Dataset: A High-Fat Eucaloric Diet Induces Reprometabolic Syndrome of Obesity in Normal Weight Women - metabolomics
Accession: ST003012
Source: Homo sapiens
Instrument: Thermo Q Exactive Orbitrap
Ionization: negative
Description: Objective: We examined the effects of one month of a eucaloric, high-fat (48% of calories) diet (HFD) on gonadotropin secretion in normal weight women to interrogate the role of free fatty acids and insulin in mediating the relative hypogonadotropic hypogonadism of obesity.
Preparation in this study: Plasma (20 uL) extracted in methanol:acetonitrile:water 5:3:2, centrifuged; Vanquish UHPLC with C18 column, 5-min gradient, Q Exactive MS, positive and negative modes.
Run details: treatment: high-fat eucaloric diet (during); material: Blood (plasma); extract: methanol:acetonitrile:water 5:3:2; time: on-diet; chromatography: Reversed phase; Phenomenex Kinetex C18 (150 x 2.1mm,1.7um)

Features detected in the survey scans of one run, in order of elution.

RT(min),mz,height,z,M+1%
1.78,264.158,4.9e4,-,-
1.78,313.079,4.7e4,-,-
1.78,158.126,4.7e4,-,-
1.78,126.055,4.4e4,-,-
1.78,189.058,4.3e4,-,-
1.78,177.967,4.2e4,-,-
1.78,514.285,4.2e4,-,-
1.78,156.066,4.0e4,-,-
1.78,286.938,3.9e4,-,-
1.78,204.970,3.8e4,-,-
1.78,216.089,3.5e4,-,-
1.78,145.032,3.0e4,-,-
1.78,74.960,2.7e4,-,-
1.79,199.133,3.2e5,-,-
1.79,76.969,3.1e5,-,-
1.79,95.979,2.3e5,-,-
1.79,72.008,2.3e5,-,-
1.79,100.984,1.9e5,-,-
1.79,173.957,1.9e5,-,-
1.79,184.949,1.9e5,-,-
1.79,240.945,1.8e5,-,-
1.79,167.019,1.8e5,-,-
1.79,218.950,1.7e5,-,-
1.79,96.976,1.5e5,-,-
1.79,194.940,1.5e5,-,-
1.79,254.961,1.0e5,-,-
1.79,125.071,8.5e4,-,-
1.79,163.967,8.1e4,-,-
1.79,197.154,7.2e4,-,-
1.79,230.955,7.1e4,-,-
1.79,333.211,7.0e4,-,-
1.79,343.995,6.9e4,-,-
1.79,232.979,6.6e4,-,-
1.79,235.046,6.1e4,-,-
1.79,232.925,5.8e4,-,-
1.79,220.965,5.6e4,-,-
1.79,141.985,5.5e4,-,-
1.79,198.965,5.5e4,-,-
1.79,178.962,5.4e4,-,-
1.79,495.297,5.3e4,-,-
1.79,168.077,4.8e4,-,-
1.79,299.063,4.5e4,-,-
1.79,232.966,4.4e4,-,-
1.79,244.971,4.0e4,-,-
1.79,192.082,4.0e4,-,-
1.79,271.192,3.8e4,-,-
1.79,200.945,3.6e4,-,-
1.79,117.066,3.5e4,-,-
1.79,137.071,3.5e4,-,-
1.79,228.932,3.3e4,-,-
1.79,144.975,3.1e4,-,-
1.79,133.059,2.7e4,-,-
1.79,399.222,3.7e5,1,24
1.79,89.023,3.4e5,-,-
1.79,227.041,3.1e5,-,-
1.79,152.977,2.6e5,-,-
1.79,235.101,2.4e5,-,-
1.79,397.206,2.4e5,1,29
1.79,169.159,2.3e5,-,-
1.79,362.970,1.7e5,-,-
1.79,159.084,1.7e5,-,-
1.79,138.909,1.5e5,-,-
1.79,156.920,1.4e5,-,-
1.79,213.025,1.3e5,-,-
1.79,282.208,1.3e5,-,-
1.79,148.039,1.1e5,-,-
1.79,289.185,1.1e5,-,-
1.79,294.620,9.6e4,-,-
1.79,206.897,9.1e4,-,-
1.79,114.935,8.2e4,-,-
1.79,318.980,8.2e4,-,-
1.79,150.961,6.9e4,-,-
1.79,108.055,6.3e4,-,-
1.79,171.077,6.3e4,-,-
1.79,249.153,5.4e4,-,-
1.79,255.073,4.7e4,-,-
1.79,122.966,3.9e4,-,-
1.79,269.176,3.8e4,-,-
1.79,125.054,3.6e4,-,-
1.79,303.218,3.2e4,-,-
1.79,128.071,3.0e4,-,-
1.80,498.290,1.6e5,-,-
1.80,269.132,1.0e5,-,-
1.80,178.902,7.1e4,-,-
1.80,132.044,5.2e4,-,-
1.80,92.032,3.5e4,-,-
1.81,448.307,4.3e5,1,28
1.81,227.165,1.6e5,-,-
1.81,183.175,1.2e5,-,-
1.81,219.088,5.7e4,-,-
1.81,211.170,5.4e4,-,-
1.81,277.145,4.1e4,-,-
1.81,201.149,4.1e5,1,13
1.81,447.135,1.9e5,-,-
1.81,96.976,1.3e5,-,-
1.81,221.085,9.6e4,-,-
1.81,303.200,6.9e4,-,-
1.81,193.090,5.8e4,-,-
1.82,171.138,4.0e5,1,13
1.82,157.068,3.0e5,1,15
